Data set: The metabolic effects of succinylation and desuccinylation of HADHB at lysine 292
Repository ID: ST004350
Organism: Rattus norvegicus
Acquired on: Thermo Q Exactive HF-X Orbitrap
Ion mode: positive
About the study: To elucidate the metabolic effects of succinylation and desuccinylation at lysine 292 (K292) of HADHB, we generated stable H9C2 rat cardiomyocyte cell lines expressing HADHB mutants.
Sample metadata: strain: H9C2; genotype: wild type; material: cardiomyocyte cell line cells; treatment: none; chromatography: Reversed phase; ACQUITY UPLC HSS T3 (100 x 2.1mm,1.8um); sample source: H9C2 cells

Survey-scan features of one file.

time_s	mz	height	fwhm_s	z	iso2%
421	81.5073	1.0e6	15	-	-
422	242.2840	6.4e6	14	-	-
422	373.2973	5.6e6	11	-	-
422	690.5449	5.3e6	15	-	-
422	748.5108	4.8e6	10	-	-
422	434.2926	2.1e6	3	-	-
422	727.5579	2.0e6	11	-	-
422	87.6227	9.4e5	15	-	-
422	708.4859	8.4e6	5	1	-
422	716.5635	7.6e6	11	-	-
422	672.5535	7.2e6	10	-	-
422	510.3545	5.8e6	10	-	-
422	86.0969	3.6e6	10	-	-
422	796.5973	3.1e6	4	-	-
422	811.6776	1.9e6	14	-	-
422	833.5847	1.9e6	17	-	-
422	122.0967	1.4e6	17	-	-
422	81.6175	1.2e6	15	-	-
423	537.3389	7.7e6	5	1	-
423	754.5257	6.2e6	18	1	-
423	581.3637	5.1e6	5	-	-
423	748.5902	4.5e6	25	1	-
423	625.3907	4.0e6	4	-	-
423	553.3114	3.9e6	5	-	-
423	597.3434	3.5e6	4	-	-
423	795.6166	3.5e6	8	-	-
423	813.6893	3.1e6	8	-	-
423	414.3578	3.1e6	9	-	-
423	813.6165	2.7e6	17	-	-
423	641.3637	2.4e6	3	-	-
423	471.3313	2.3e6	4	-	-
423	120.1020	2.1e6	52	-	-
423	466.3274	1.8e6	4	-	-
423	515.3596	1.6e6	4	-	-
423	506.3611	1.4e6	5	-	-
423	888.7000	1.4e6	11	-	-
423	786.6883	1.1e6	6	-	-
423	800.6087	1.1e6	4	-	-
423	729.5211	1.0e6	6	-	-
424	493.3155	9.0e6	5	1	-
424	449.2867	6.1e6	5	-	-
424	400.3077	3.4e6	5	-	-
424	509.2873	3.3e6	5	-	-
424	781.5614	2.6e6	5	-	-
424	669.4179	2.1e6	5	-	-
424	465.2611	1.5e6	4	-	-
424	679.5056	1.4e6	3	-	-
424	88.0763	1.3e6	5	-	-
424	698.5801	1.2e6	6	-	-
424	830.5698	1.1e6	4	-	-
424	84.3953	1.1e6	7	-	-
425	124.0868	2.7e6	5	-	-
425	405.2632	1.6e6	5	-	-
425	98.0716	1.1e6	11	-	-
425	167.6326	9.8e5	6	-	-
425	653.5215	9.3e5	7	-	-
425	87.5098	8.2e5	7	-	-
425	280.2487	5.0e6	5	-	-
425	834.5929	4.9e6	5	-	-
425	704.5245	4.3e6	7	-	-
425	796.5850	3.1e6	5	-	-
425	721.5492	2.7e6	5	-	-
425	849.6242	2.4e6	11	1	-
425	85.0765	9.9e5	6	-	-
426	284.2955	6.4e6	6	1	-
426	691.4794	5.0e6	9	-	-
426	588.4095	3.6e6	7	1	-
426	846.6532	3.4e6	8	1	-
426	632.4339	2.8e6	7	-	-
426	342.3368	2.7e6	15	-	-
426	500.3593	2.7e6	7	-	-
426	803.6341	2.6e6	13	-	-
426	456.3312	1.3e6	7	-	-
426	673.5553	1.2e6	6	-	-
427	676.5015	6.4e6	9	-	-
427	146.1171	4.8e6	16	-	-
427	127.1232	3.1e6	10	-	-
427	326.3774	3.1e6	6	-	-
427	544.3823	2.9e6	7	-	-
427	368.3528	1.5e6	9	-	-
427	824.5513	1.1e6	4	-	-
428	359.2371	9.7e5	4	-	-
428	942.6286	6.6e6	4	1	-
428	648.4286	2.4e6	4	1	-
428	692.4616	2.3e6	4	-	-
428	604.4024	1.9e6	4	-	-
428	110.0716	7.4e5	6	-	-
429	875.5127	3.8e6	4	1	-
429	903.5596	2.3e6	4	-	-
429	94.9516	1.4e6	4	-	-
430	630.4755	9.4e6	3	1	-
430	859.5335	6.9e6	4	1	-
430	831.4836	6.2e6	4	1	17
430	674.5034	5.8e6	4	-	-
430	90.0600	3.3e6	4	-	-
430	351.3224	2.9e6	9	-	-
430	948.7150	2.1e6	7	-	-
430	90.1714	1.8e6	4	-	-
430	764.5571	1.6e6	10	-	-
430	90.0632	1.4e6	4	-	-
